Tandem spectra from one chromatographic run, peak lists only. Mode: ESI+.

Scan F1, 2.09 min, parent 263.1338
84.0227 17
84.0597 17
84.9383 6
86.0771 100
98.0428 8
98.9576 6
115.0717 6
120.0634 20
129.0844 9
130.0697 10
133.0137 8
136.0642 7
141.0527 6
144.0648 10
145.9013 5
146.0443 15
147.1005 6
152.0643 5
159.0787 11
167.0672 30
183.1373 5
185.0112 5
195.0612 22
198.0555 6
205.0861 9
215.9972 6
221.1373 6
244.1527 9

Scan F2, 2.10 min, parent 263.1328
79.0320 4
83.0398 4
84.0248 12
84.0606 7
86.0766 100
87.0784 8
102.0372 8
104.0368 4
110.0528 6
120.0611 4
130.0428 4
140.9556 6
141.0506 4
146.0454 10
150.0449 7
159.0831 5
159.9551 4
167.0650 16
178.0847 5
188.0575 4
195.0638 19
200.9241 5
213.0736 6
219.0688 4
228.1088 4
232.1389 5
244.1516 7
259.0804 4

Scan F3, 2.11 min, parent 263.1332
84.0255 13
84.0594 18
86.0772 100
91.0345 10
95.0403 6
110.0537 5
112.0693 5
120.0636 11
121.0649 5
130.0534 5
133.0158 13
139.0361 5
147.0801 4
147.0995 9
150.0440 8
156.0522 4
156.0686 4
166.9920 4
167.0677 19
169.1173 6
176.9966 5
192.8659 4
195.0637 5
197.1221 4
210.0326 4
219.0382 4
244.1561 6
252.1238 5

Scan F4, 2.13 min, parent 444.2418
84.0239 5
86.0772 19
115.0691 4
130.0335 21
133.0444 3
147.0618 56
173.1150 22
213.0722 3
227.0932 15
230.1025 16
244.1190 100
245.1243 9

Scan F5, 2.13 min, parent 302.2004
84.0617 27
86.0763 100
95.0421 12
110.0541 17
113.0537 33
116.0520 10
129.0853 20
132.0874 12
142.0147 9
143.0637 17
144.0703 11
151.9714 8
173.0831 8
173.1197 9
175.1074 13
179.0939 8
185.0989 8
189.1126 16
195.1068 9
199.1665 18
203.1308 8
215.1204 7
234.9114 8
237.1519 8
251.0317 10
258.1370 8
265.0603 8
294.0122 8

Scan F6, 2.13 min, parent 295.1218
84.0247 74
84.9410 17
86.0406 8
86.0779 13
100.0038 37
102.0403 8
107.0315 20
110.0530 23
113.9475 9
115.0299 8
120.0644 100
129.0827 8
146.0119 31
146.9800 9
155.0308 9
166.0723 34
177.1171 9
188.0573 12
192.0995 10
197.0886 9
218.0600 8
228.0589 8
231.1076 17
263.0821 8
270.0693 9
277.1088 12
285.1087 10
292.9870 8

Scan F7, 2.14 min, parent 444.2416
86.0769 12
110.0536 3
128.0909 3
129.0853 3
130.0336 19
147.0616 54
173.1149 30
185.1480 3
213.0759 5
227.0922 14
230.1035 16
244.1190 100
245.1231 11

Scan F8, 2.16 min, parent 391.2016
84.0237 25
84.0604 15
86.0406 53
86.0760 35
110.0533 25
120.0601 22
128.0914 13
129.0867 33
141.0521 12
150.0774 33
164.0936 37
180.0887 24
182.1030 18
189.0751 64
196.1166 26
198.1042 28
212.1155 40
216.1157 13
229.1470 13
230.1276 100
258.1279 11
307.1537 51
309.1721 64
310.1750 26
313.1892 12
339.1892 20
355.1774 19
357.1936 38

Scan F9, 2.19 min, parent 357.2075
84.0264 14
84.0616 29
85.0645 12
86.0395 18
86.0770 69
110.0060 16
112.0629 13
115.0683 12
120.0635 14
127.0718 26
129.0851 32
136.0628 13
141.0862 19
143.1027 15
155.0670 100
156.0678 10
169.0885 15
171.0999 13
177.0535 10
186.0840 14
190.0709 10
191.1091 10
212.0920 10
248.1282 10
249.1282 13
268.1615 15
306.0953 13
314.1388 10

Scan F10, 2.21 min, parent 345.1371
84.0613 17
86.0774 8
91.0356 17
101.0501 8
110.0542 26
113.0522 12
127.0711 8
129.0865 9
136.0600 100
137.0614 7
150.0477 8
153.0490 14
155.0661 13
157.0586 9
157.0817 13
173.0771 10
173.1125 9
180.0600 8
182.0734 10
201.1125 8
205.0869 10
225.1105 7
239.1039 15
267.1035 8
268.1208 8
284.1294 27
298.1517 8
326.1443 8

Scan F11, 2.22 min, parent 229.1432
84.0246 26
84.0620 5
86.0764 55
87.0810 5
116.0531 100
117.0573 4
128.9352 5
181.0874 4

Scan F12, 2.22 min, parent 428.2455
84.0247 14
84.0609 17
86.0408 13
86.0761 27
88.0194 11
101.0557 10
114.0494 10
115.0716 7
127.0708 11
129.0848 16
130.0263 9
147.0612 61
155.0661 11
157.1192 16
158.0856 7
166.0482 8
172.0766 8
203.0896 11
217.0688 9
227.0923 11
227.1450 11
242.1183 8
244.1187 100
245.1155 10
292.0928 7
302.1271 8
320.1251 7
332.1132 7

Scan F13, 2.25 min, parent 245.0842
84.0249 30
84.0614 56
86.0422 20
93.0510 8
95.0414 17
110.0540 40
112.0577 7
112.0733 7
113.0623 7
114.0498 18
120.0639 16
123.0402 6
130.0708 10
141.0523 60
143.9992 7
144.0671 9
151.0735 10
153.0840 12
155.0624 7
170.0500 17
170.0806 10
186.0720 8
195.0781 6
197.0785 100
198.0856 16
209.1281 8
228.2178 7
236.1416 6

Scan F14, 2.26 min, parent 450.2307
84.0240 55
84.0610 100
86.0408 53
86.0768 49
110.0529 73
120.0667 26
124.0225 17
127.0686 23
129.0849 70
136.0588 31
143.0665 20
143.1037 24
155.0655 18
156.0603 18
157.1204 21
171.0635 34
189.0736 17
195.0689 23
225.1086 42
233.1177 19
250.9938 17
263.1298 20
266.1090 19
299.1582 20
322.1666 42
405.2100 31
433.2014 23
450.2274 87

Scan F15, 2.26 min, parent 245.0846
80.0363 6
84.0249 24
84.0598 21
85.0662 4
86.0410 5
86.0754 7
91.0324 7
95.0420 5
99.0263 5
104.0346 7
112.0711 5
120.0630 15
129.0849 23
132.0866 5
141.0513 39
150.1006 5
151.0371 7
154.0587 7
155.0314 8
159.0428 6
169.0594 5
169.0802 5
171.0500 5
190.1204 5
197.0788 100
198.0822 14
203.1254 5
208.0692 5

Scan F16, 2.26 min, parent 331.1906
82.0439 16
83.0419 23
84.0254 56
84.0612 100
86.0425 23
86.0766 91
110.0532 36
115.0680 26
119.0311 24
120.0631 24
127.0695 44
129.0833 42
130.0326 31
132.0846 23
155.0701 23
169.0789 18
173.0761 43
178.0532 17
186.1146 21
193.1184 22
197.1131 24
198.0632 23
199.1745 28
228.1343 18
231.0967 20
259.1129 17
271.0467 23
291.0857 19

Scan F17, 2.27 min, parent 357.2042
84.0606 70
86.0772 91
101.0518 26
110.0532 44
120.0635 14
127.0708 50
129.0506 19
129.0859 100
130.0886 17
146.1167 14
155.0670 88
165.0931 11
167.0786 11
168.0894 13
174.0802 12
183.1326 16
197.1165 13
222.0598 13
226.0720 12
227.0879 14
232.1278 13
235.1092 12
247.1239 10
249.1239 13
254.1469 14
260.1517 15
268.1548 14
357.2055 19

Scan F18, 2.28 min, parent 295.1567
84.0254 28
84.0601 29
84.9398 7
86.0769 100
93.0241 6
107.0315 11
110.0536 26
120.0638 41
123.0256 6
127.0701 6
129.0865 23
130.0841 6
133.0470 6
136.0630 9
146.0099 6
147.0958 6
155.0667 6
157.0488 8
166.0734 19
168.1005 6
169.1174 6
204.0763 6
209.1138 6
240.1231 6
242.0342 7
244.1555 6
263.0828 7
289.1519 6

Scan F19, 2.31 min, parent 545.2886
84.0256 8
84.0615 8
86.0399 11
101.0524 9
110.0546 16
119.0650 18
129.0865 23
143.0666 7
155.0669 11
169.0841 7
171.0635 20
171.0981 7
181.0815 6
189.0721 6
195.0641 12
199.0984 8
202.1057 9
212.0903 7
213.0743 9
215.1274 100
216.1318 10
230.1021 53
242.1027 6
268.1216 7
298.1682 6
316.1797 14
331.1534 17
375.1426 10

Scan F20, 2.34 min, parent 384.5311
84.0244 32
84.0613 12
86.0763 23
101.0533 37
110.0535 100
120.0637 9
128.0540 7
129.0855 26
136.0597 17
143.1045 7
155.0773 20
173.1146 18
183.1366 20
199.0958 14
207.1101 13
217.1066 23
235.1081 24
237.1165 12
249.0890 19
259.1252 34
266.1146 67
267.1169 9
296.1532 12
301.1477 8
315.1463 28
345.1630 8
363.1711 44
364.1725 8

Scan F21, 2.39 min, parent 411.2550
84.0244 3
84.0612 7
86.0772 10
110.0541 7
115.0704 3
116.0537 19
120.0637 5
127.0700 3
129.0860 11
130.0331 4
136.0600 6
143.1049 4
147.0612 4
155.0662 4
171.1350 10
183.1361 3
213.1120 100
214.1145 10
244.1176 6

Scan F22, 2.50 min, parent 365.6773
84.0236 27
84.0612 69
86.0759 54
104.0372 22
110.0534 52
116.0547 28
120.0638 62
129.0864 66
136.0600 80
147.0977 35
155.0659 24
157.1201 24
167.0693 64
170.0478 22
173.1137 21
187.1306 42
215.0760 27
217.1156 29
226.1038 24
226.1448 26
234.1172 22
244.1558 100
257.0820 19
272.1266 31
299.0788 20
315.1708 24
320.1731 26
338.1664 20

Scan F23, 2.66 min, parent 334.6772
86.0766 43
88.0200 4
120.0622 7
125.0541 4
133.0450 4
141.0867 13
142.0740 3
143.1035 4
156.0880 20
166.0731 4
167.0673 30
183.0992 4
183.1352 6
184.0944 21
195.0633 16
201.1109 100
202.1147 8
212.0918 55
213.0763 4
229.1027 5
229.1446 56
239.1297 4
264.1225 5
267.1240 4
292.1217 3
309.1376 18
326.1655 7
327.1195 3

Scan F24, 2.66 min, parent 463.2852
84.0248 11
84.0606 15
86.0768 85
102.0374 18
115.0697 15
118.0688 28
129.0854 48
157.0815 23
183.1354 11
197.1150 17
198.1103 15
205.0883 10
215.1283 11
223.1448 9
226.1078 90
227.1094 18
229.1441 100
230.1475 8
231.1593 14
242.1428 10
243.1299 15
251.1388 10
263.1302 28
339.1984 36
340.1967 8
436.2552 7
440.2464 7
453.2792 23

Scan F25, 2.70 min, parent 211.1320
82.0455 6
86.0773 55
98.0413 52
105.0273 4
110.0458 4
114.0737 42
120.0625 3
127.0694 8
138.1118 56
139.1143 8
150.1113 4
153.0516 12
154.0595 100
155.1401 19
161.1004 4
183.1365 36
184.1393 5
194.1051 6
209.1159 4
211.1334 58

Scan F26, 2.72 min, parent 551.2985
86.0772 12
126.0384 4
136.0608 6
141.0888 4
155.1043 4
183.1001 7
183.1357 3
195.1001 4
200.1278 44
201.1304 5
215.1277 4
228.1237 8
229.1440 34
230.1474 4
326.2003 100
327.2026 9
389.2007 5
437.7310 14
438.2278 6

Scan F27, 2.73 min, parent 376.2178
84.0598 4
86.0767 39
98.0418 4
104.0350 7
120.0639 42
121.0656 7
169.1221 3
172.1004 5
183.1364 34
185.1523 12
211.1317 4
215.1287 4
217.1225 13
229.1441 100
230.1438 10
244.1576 3
251.1443 5
263.1272 3
376.2193 8

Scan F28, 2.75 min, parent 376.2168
86.0775 38
104.0345 3
116.0527 3
120.0640 73
121.0664 7
124.0952 3
129.0860 4
132.0864 4
166.0697 4
167.0723 4
172.1022 3
183.1367 7
185.1519 13
188.0561 6
217.1233 14
229.1434 100
230.1439 6
244.1494 3
245.1175 4
263.1348 4

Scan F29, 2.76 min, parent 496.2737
86.0769 13
110.0513 6
115.0678 6
120.0629 10
129.0861 3
136.0598 14
155.0661 17
159.0776 3
162.0814 3
169.0471 10
169.1207 9
170.0471 4
183.0635 22
183.1360 100
184.1380 10
197.1155 4
211.1334 4
226.1463 3
229.1443 5
238.1063 21
266.1041 59
267.1064 14
268.1028 4
268.1568 3
284.1245 4
351.1978 42
352.1969 12
379.1929 6

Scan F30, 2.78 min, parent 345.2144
86.0767 19
87.0794 3
110.0537 85
116.0534 21
138.0502 11
166.0472 11
178.1204 20
183.1366 7
206.1167 4
211.1350 5
223.1444 84
224.1474 11
229.1440 39
230.1487 7
233.1288 4
234.1122 7
251.1397 100
252.1423 14
261.1259 8
262.1274 4
279.1376 7
319.2077 4
330.1864 4

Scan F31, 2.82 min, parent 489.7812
86.0767 25
120.0626 8
128.0921 5
129.0844 5
156.0622 4
173.1148 37
198.1119 8
200.1281 5
201.1105 14
226.1075 38
229.1443 100
230.1503 5
243.0933 6
245.1174 5
263.1287 6
271.0907 5
312.1610 8
326.1991 63
327.2020 7
328.1982 5
340.1547 56
341.1578 13
376.1609 7
408.2185 8
425.2454 15
437.2112 5
453.2424 29
454.2419 9

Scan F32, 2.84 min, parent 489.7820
86.0771 23
98.0405 5
115.0677 5
116.0531 11
120.0640 11
129.0861 5
136.0617 8
173.1149 52
174.1184 7
198.1113 6
201.1127 11
202.1163 5
215.1289 5
226.1084 38
229.1446 100
230.1461 14
245.1185 5
312.1554 6
326.2004 50
327.2039 15
340.1548 58
341.1571 11
425.2460 16
426.2495 5
436.2099 5
437.2079 10
453.2431 33
454.2439 16

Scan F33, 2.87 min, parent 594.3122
86.0770 14
101.0515 7
110.0535 4
120.0644 7
136.0605 4
198.1016 4
212.0905 5
215.1305 5
217.1189 6
229.1426 4
245.1034 100
246.1075 15
261.1476 4
279.1599 4
307.1579 10
317.1354 5
325.1686 4
337.2161 5
342.1731 23
343.1789 6
427.2661 7
455.2619 28
456.2603 5
472.2882 7
555.3311 7
556.3302 5
583.3219 42
584.3225 10

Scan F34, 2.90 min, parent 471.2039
83.0404 8
86.0760 32
110.0519 16
116.0546 23
120.0638 56
141.0872 10
145.0466 11
167.0662 16
171.0638 39
183.1358 19
185.0757 11
190.0788 13
206.0825 9
212.0899 17
217.0702 26
217.1297 17
218.0745 9
229.1437 100
230.1458 8
245.1146 10
263.1280 15
325.1804 11
337.1350 8
343.1831 9
364.1169 16
430.1354 11
448.6663 12
449.1667 12

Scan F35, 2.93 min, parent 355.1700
86.0775 16
171.1359 100
216.0819 26
217.1242 31
223.0841 24
265.0732 18
287.0949 18
297.1386 19
300.0914 24
301.0621 22
301.1576 17
310.0678 22
318.1032 20
319.1098 25
320.1351 33
328.1513 16
337.1523 16
342.1638 25
345.6625 17
346.6740 90
347.1673 20

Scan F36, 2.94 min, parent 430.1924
86.0765 14
116.0523 5
120.0640 8
129.0827 4
195.0837 4
199.1681 5
200.1749 4
215.1239 5
260.1237 10
261.1259 7
262.1231 6
270.1249 7
287.1528 8
300.1525 5
310.1535 26
311.1534 12
312.1705 4
316.1295 8
317.1266 4
328.0720 3
330.1345 6
365.6698 7
380.6572 100
381.1581 29
382.1615 4
407.6869 4
428.2403 4
430.1928 39

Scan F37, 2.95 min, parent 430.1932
86.0750 10
116.0541 5
136.0593 12
144.0667 5
159.0725 5
169.1191 10
197.1195 6
244.1223 7
287.1524 6
297.1529 7
301.1509 8
310.1530 31
316.1349 10
324.2254 5
326.1880 5
330.1332 15
340.1052 5
367.1654 6
380.1575 5
380.6589 100
381.1603 60
381.6616 22
382.1617 10
405.1776 6
407.1958 14
407.6908 9
423.1936 10
430.1953 46

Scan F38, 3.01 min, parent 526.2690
86.0768 13
110.0525 8
116.0536 11
136.0595 17
150.0743 8
155.0670 28
171.1364 15
183.1348 15
197.1162 8
199.0965 7
216.1088 11
217.1226 13
229.1449 100
230.1482 12
245.1180 21
286.1726 8
302.1439 8
313.1464 12
341.1452 19
343.1636 28
348.1923 10
353.1347 7
371.1499 10
376.6736 9
383.2215 12
399.1987 15
425.2039 14
425.7082 20

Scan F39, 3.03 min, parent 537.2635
84.0252 53
86.0744 40
102.0371 41
110.0539 41
112.0595 45
120.0653 56
128.0948 37
129.0835 34
183.1364 47
197.1164 65
216.1114 73
217.1229 56
263.1318 56
280.1126 34
308.1863 37
313.1479 100
339.2060 34
361.1633 55
379.0965 35
380.1842 52
389.1722 50
405.2126 35
437.2365 40
439.1917 54
457.1984 34
495.2392 75
510.2284 40
530.6851 37

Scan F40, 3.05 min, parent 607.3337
86.0770 6
133.0435 4
136.0583 14
155.0660 9
183.1363 10
185.1501 11
213.0753 15
213.1496 16
217.1222 10
230.1027 100
231.1074 11
245.1174 10
252.1250 5
337.2166 28
338.2195 3
365.2099 20
367.2212 4
376.2160 5
399.1957 8
473.2687 4
478.3023 3
581.3506 3
582.3481 3
594.3286 6

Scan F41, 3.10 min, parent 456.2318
86.0772 4
119.0318 6
120.0645 7
136.0603 100
137.0621 9
152.0994 3
211.1330 3
215.1254 4
229.1469 7
230.1479 3
235.1354 23
236.1352 4
245.1213 6
247.1252 3
263.1319 3
286.1685 9
317.1667 5
318.1779 5
325.1696 3
325.6599 4
345.1776 3
383.2195 7
384.2280 5
393.1886 4
405.2071 7
418.2279 3
421.6972 3
439.1942 9

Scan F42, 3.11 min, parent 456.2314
86.0784 4
119.0289 4
120.0658 10
136.0599 100
137.0621 8
199.0957 4
217.1207 4
229.1458 9
235.1339 19
236.1394 7
241.0567 5
292.1249 3
325.1627 4
371.9427 3
393.1811 5
405.2070 11
439.1862 3

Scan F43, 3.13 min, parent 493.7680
86.0773 22
91.0346 17
116.0532 100
120.0633 27
129.0885 26
136.0604 48
155.0639 25
157.8148 12
171.1057 12
183.1072 14
183.1355 27
217.1176 32
229.1422 39
235.1334 51
245.1154 43
246.1240 13
252.1239 35
302.1365 15
337.2144 41
338.2134 14
360.1809 12
365.2132 36
368.7423 12
375.1551 14
399.2006 36
455.2509 12
480.2640 14
482.2783 13

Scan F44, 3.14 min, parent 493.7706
84.0635 10
86.0769 19
95.0431 10
101.0525 10
116.0529 100
120.0633 14
136.0583 54
183.1344 34
185.1475 12
211.1282 10
217.1223 22
229.1428 26
235.1342 27
245.1172 34
252.1281 18
269.1526 11
272.8865 10
306.8357 10
337.2169 49
338.2169 28
345.3877 10
364.9435 12
365.2135 15
381.2124 10
399.1955 22
400.2101 21
459.2613 19
484.2968 14

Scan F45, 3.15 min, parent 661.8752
84.0620 17
86.0766 16
87.0802 10
101.0541 17
120.0638 19
129.0884 16
136.0589 11
148.0447 10
199.0934 8
209.0841 13
230.1027 11
231.0852 10
242.1447 9
245.1025 100
296.1877 10
298.1758 11
300.1918 12
355.1548 9
369.2436 10
397.2328 17
454.2096 13
455.2712 10
496.3119 23
554.3425 9
583.3229 14
584.3195 9
593.3584 15
634.0657 9

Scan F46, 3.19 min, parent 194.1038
82.9242 7
84.9401 10
93.0498 12
100.0545 5
107.0315 27
109.0391 6
125.0927 9
135.0280 100
136.0326 7
142.9225 7
149.0025 8
154.1087 7
155.9590 10
164.0055 5
166.9996 6
167.0496 7
175.9485 8
176.0663 8
194.1021 13

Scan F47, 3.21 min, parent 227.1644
84.0576 3
84.9395 10
85.0178 3
86.0766 100
96.0258 3
97.0463 10
98.0757 7
103.9340 5
113.0145 5
114.0276 4
114.0752 21
115.0781 5
115.9620 5
132.0410 3
145.0029 4
145.0752 5
154.1445 44
155.1463 6
160.9098 3
168.0173 3
181.0837 3
182.1413 12
183.1444 9
199.1644 4
200.9322 4
206.0641 4
210.9104 3

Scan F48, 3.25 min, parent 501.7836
86.0778 40
119.0333 15
120.0612 26
136.0593 51
155.0690 46
183.1389 31
185.1528 58
186.1506 13
199.1638 14
213.1467 38
214.1457 17
217.1208 59
218.1220 15
229.1427 100
233.1191 27
234.1209 14
245.1145 59
246.1217 16
268.1521 26
270.1374 14
286.1696 47
337.2177 13
367.2294 14
383.2210 84
384.2313 12
388.1786 12
399.1945 15
481.2924 12

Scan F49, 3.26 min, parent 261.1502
86.0767 10
91.0388 4
93.0389 4
113.0192 5
114.0255 4
114.0729 19
114.9907 3
119.0544 4
120.0636 100
121.0622 6
132.9981 4
136.9029 4
144.0659 4
146.0802 4
167.8477 3
170.0822 4
171.1043 5
180.9407 4
184.0317 3
186.0431 3
188.1288 29
198.9214 3
204.0551 4
204.9041 4
216.1275 11
225.0446 3
237.0186 3
244.9969 3

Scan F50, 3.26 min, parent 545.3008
84.0265 18
86.0748 20
115.0688 13
136.0624 33
166.0776 14
173.1151 21
201.1131 52
217.1214 23
229.1451 100
230.1511 40
235.1365 40
244.0930 17
252.1226 19
261.1135 15
270.1326 19
286.1644 61
300.1811 58
301.1851 22
303.1612 15
339.1544 18
342.1446 16
360.1902 16
383.2201 43
384.2184 41
428.7841 15
453.2183 14
513.1797 14
530.2877 15

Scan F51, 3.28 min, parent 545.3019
84.0236 14
86.0788 18
116.0536 29
119.0284 15
120.0644 20
136.0586 68
173.1158 100
174.1181 21
183.1353 29
201.1108 97
202.1160 24
205.0618 15
211.0967 25
211.1379 20
229.1432 65
245.1206 17
246.1180 15
261.1149 52
263.1223 15
286.1703 14
300.1905 21
371.1885 16
383.2266 90
384.2204 28
399.1955 15
408.1773 16
420.3738 15
445.2553 21

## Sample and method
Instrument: maXis
Preparation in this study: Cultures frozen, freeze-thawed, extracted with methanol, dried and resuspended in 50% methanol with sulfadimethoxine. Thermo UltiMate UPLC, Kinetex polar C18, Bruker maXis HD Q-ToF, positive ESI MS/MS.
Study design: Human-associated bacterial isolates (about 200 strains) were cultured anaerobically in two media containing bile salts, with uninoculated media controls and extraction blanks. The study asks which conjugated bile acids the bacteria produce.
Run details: time: 72 h anaerobic incubation; strain: Peptoniphilus sp. F0131; extract: methanol; medium: reinforced clostridial medium with bile salts; run type: medium control; method: polar C18 reverse phase, positive ESI, maXis Q-ToF
Study: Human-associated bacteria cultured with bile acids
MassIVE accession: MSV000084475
